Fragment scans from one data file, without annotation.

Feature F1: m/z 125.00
m_z:42.000, y:25
m_z:43.000, y:45
m_z:44.000, y:54
m_z:59.000, y:32
m_z:74.000, y:91
m_z:75.000, y:100

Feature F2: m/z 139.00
m_z:55.000, y:32
m_z:56.000, y:46
m_z:57.000, y:61
m_z:58.000, y:67
m_z:88.000, y:94
m_z:89.000, y:100

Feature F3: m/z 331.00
m_z:57.000, y:67
m_z:74.000, y:57
m_z:79.000, y:52
m_z:91.000, y:52
m_z:92.000, y:59
m_z:93.000, y:67
m_z:103.000, y:52
m_z:105.000, y:67
m_z:106.000, y:62
m_z:117.000, y:55
m_z:118.000, y:60
m_z:120.000, y:77
m_z:121.000, y:97
m_z:122.000, y:92
m_z:132.000, y:77
m_z:133.000, y:62
m_z:134.000, y:69
m_z:146.000, y:90
m_z:149.000, y:80
m_z:158.000, y:57
m_z:161.000, y:100
m_z:162.000, y:65
m_z:165.000, y:95
m_z:166.000, y:60
m_z:176.000, y:67
m_z:177.000, y:52
m_z:192.000, y:97
m_z:193.000, y:70
m_z:220.000, y:78
m_z:221.000, y:61
m_z:236.000, y:100
m_z:237.000, y:68
m_z:238.000, y:68
m_z:252.000, y:83
m_z:280.000, y:78
m_z:281.000, y:51

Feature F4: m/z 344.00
m_z:71.000, y:33
m_z:83.000, y:33
m_z:85.000, y:40
m_z:95.000, y:33
m_z:96.000, y:37
m_z:97.000, y:40
m_z:108.000, y:37
m_z:109.000, y:40
m_z:110.000, y:43
m_z:111.000, y:46
m_z:112.000, y:49
m_z:121.000, y:40
m_z:122.000, y:43
m_z:123.000, y:46
m_z:124.000, y:49
m_z:125.000, y:38
m_z:129.000, y:36
m_z:134.000, y:43
m_z:136.000, y:49
m_z:137.000, y:52
m_z:138.000, y:55
m_z:146.000, y:43
m_z:147.000, y:46
m_z:149.000, y:52
m_z:150.000, y:55
m_z:151.000, y:58
m_z:152.000, y:61
m_z:163.000, y:58
m_z:164.000, y:61
m_z:166.000, y:67
m_z:168.000, y:45
m_z:178.000, y:67
m_z:255.000, y:91
m_z:263.000, y:93
m_z:264.000, y:96
m_z:294.000, y:100

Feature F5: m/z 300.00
m_z:70.000, y:75
m_z:83.000, y:82
m_z:84.000, y:90
m_z:92.000, y:60
m_z:97.000, y:62
m_z:98.000, y:70
m_z:99.000, y:77
m_z:105.000, y:67
m_z:112.000, y:85
m_z:119.000, y:82
m_z:121.000, y:62
m_z:122.000, y:70
m_z:123.000, y:77
m_z:130.000, y:75
m_z:131.000, y:82
m_z:134.000, y:70
m_z:135.000, y:77
m_z:145.000, y:97
m_z:147.000, y:77
m_z:148.000, y:85
m_z:150.000, y:65
m_z:151.000, y:68
m_z:156.000, y:75
m_z:158.000, y:70
m_z:159.000, y:77
m_z:162.000, y:100
m_z:163.000, y:73
m_z:166.000, y:80
m_z:177.000, y:88
m_z:191.000, y:68
m_z:207.000, y:63
m_z:208.000, y:70
m_z:209.000, y:74
m_z:219.000, y:63
m_z:234.000, y:85
m_z:250.000, y:80

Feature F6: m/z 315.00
m_z:59.000, y:9
m_z:65.000, y:28
m_z:77.000, y:28
m_z:79.000, y:39
m_z:91.000, y:39
m_z:103.000, y:39
m_z:105.000, y:50
m_z:115.000, y:39
m_z:116.000, y:45
m_z:117.000, y:50
m_z:118.000, y:56
m_z:119.000, y:58
m_z:121.000, y:47
m_z:122.000, y:49
m_z:128.000, y:45
m_z:129.000, y:50
m_z:130.000, y:56
m_z:131.000, y:62
m_z:143.000, y:62
m_z:145.000, y:73
m_z:146.000, y:75
m_z:173.000, y:69
m_z:177.000, y:65
m_z:178.000, y:68
m_z:204.000, y:82
m_z:205.000, y:88
m_z:206.000, y:90
m_z:233.000, y:84
m_z:264.000, y:98
m_z:265.000, y:100

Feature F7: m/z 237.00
m_z:69.000, y:50
m_z:82.000, y:55
m_z:94.000, y:55
m_z:95.000, y:61
m_z:97.000, y:72
m_z:106.000, y:55
m_z:107.000, y:61
m_z:108.000, y:67
m_z:109.000, y:72
m_z:118.000, y:55
m_z:119.000, y:61
m_z:120.000, y:67
m_z:121.000, y:72
m_z:122.000, y:78
m_z:131.000, y:61
m_z:132.000, y:67
m_z:133.000, y:72
m_z:134.000, y:78
m_z:135.000, y:83
m_z:142.000, y:55
m_z:143.000, y:61
m_z:144.000, y:67
m_z:145.000, y:72
m_z:146.000, y:78
m_z:147.000, y:83
m_z:148.000, y:89
m_z:155.000, y:61
m_z:157.000, y:72
m_z:159.000, y:57
m_z:160.000, y:89
m_z:161.000, y:94
m_z:162.000, y:100
m_z:169.000, y:72
m_z:171.000, y:83
m_z:173.000, y:94
m_z:187.000, y:80

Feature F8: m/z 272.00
m_z:83.000, y:48
m_z:95.000, y:48
m_z:96.000, y:52
m_z:97.000, y:56
m_z:107.000, y:48
m_z:108.000, y:52
m_z:109.000, y:56
m_z:119.000, y:48
m_z:120.000, y:52
m_z:121.000, y:56
m_z:122.000, y:61
m_z:123.000, y:65
m_z:124.000, y:70
m_z:125.000, y:54
m_z:129.000, y:51
m_z:131.000, y:48
m_z:134.000, y:61
m_z:135.000, y:65
m_z:136.000, y:70
m_z:137.000, y:74
m_z:147.000, y:65
m_z:148.000, y:70
m_z:149.000, y:74
m_z:150.000, y:78
m_z:151.000, y:83
m_z:153.000, y:51
m_z:157.000, y:56
m_z:159.000, y:65
m_z:161.000, y:74
m_z:163.000, y:83
m_z:171.000, y:65
m_z:177.000, y:91
m_z:178.000, y:96
m_z:185.000, y:74
m_z:191.000, y:100
m_z:222.000, y:90

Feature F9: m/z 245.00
m_z:50.000, y:22
m_z:52.000, y:18
m_z:55.000, y:78
m_z:57.000, y:48
m_z:59.000, y:70
m_z:63.000, y:33
m_z:69.000, y:100
m_z:71.000, y:70
m_z:73.000, y:93
m_z:74.000, y:52
m_z:75.000, y:33
m_z:76.000, y:44
m_z:77.000, y:55
m_z:79.000, y:78
m_z:81.000, y:100
m_z:88.000, y:74
m_z:91.000, y:78
m_z:92.000, y:37
m_z:101.000, y:85
m_z:103.000, y:25
m_z:104.000, y:37
m_z:105.000, y:48
m_z:107.000, y:70
m_z:118.000, y:89
m_z:119.000, y:48
m_z:120.000, y:29
m_z:135.000, y:63
m_z:136.000, y:74
m_z:163.000, y:56
m_z:164.000, y:61
m_z:165.000, y:63
m_z:179.000, y:48
m_z:180.000, y:53
m_z:193.000, y:71
m_z:194.000, y:82
m_z:195.000, y:87

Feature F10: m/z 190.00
m_z:41.000, y:44
m_z:43.000, y:61
m_z:45.000, y:38
m_z:53.000, y:44
m_z:54.000, y:53
m_z:55.000, y:61
m_z:58.000, y:47
m_z:59.000, y:15
m_z:65.000, y:44
m_z:66.000, y:53
m_z:67.000, y:61
m_z:69.000, y:79
m_z:70.000, y:47
m_z:71.000, y:56
m_z:74.000, y:41
m_z:77.000, y:44
m_z:79.000, y:61
m_z:80.000, y:70
m_z:81.000, y:79
m_z:82.000, y:83
m_z:83.000, y:56
m_z:85.000, y:32
m_z:87.000, y:50
m_z:88.000, y:59
m_z:97.000, y:73
m_z:101.000, y:68
m_z:107.000, y:56
m_z:108.000, y:65
m_z:109.000, y:73
m_z:110.000, y:77
m_z:111.000, y:91
m_z:112.000, y:100
m_z:125.000, y:68
m_z:140.000, y:94

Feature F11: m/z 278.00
m_z:54.000, y:22
m_z:56.000, y:30
m_z:68.000, y:30
m_z:70.000, y:37
m_z:74.000, y:17
m_z:84.000, y:27
m_z:88.000, y:25
m_z:96.000, y:27
m_z:98.000, y:35
m_z:102.000, y:32
m_z:126.000, y:32
m_z:136.000, y:25
m_z:228.000, y:100

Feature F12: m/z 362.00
m_z:42.000, y:5
m_z:43.000, y:100
m_z:54.000, y:5
m_z:56.000, y:6
m_z:70.000, y:8
m_z:74.000, y:4
m_z:80.000, y:6
m_z:82.000, y:8
m_z:84.000, y:9
m_z:94.000, y:8
m_z:96.000, y:9
m_z:102.000, y:7
m_z:110.000, y:11
m_z:130.000, y:10
m_z:134.000, y:7
m_z:144.000, y:12
m_z:152.000, y:6
m_z:158.000, y:13
m_z:236.000, y:6
m_z:238.000, y:8
m_z:270.000, y:26
m_z:312.000, y:31
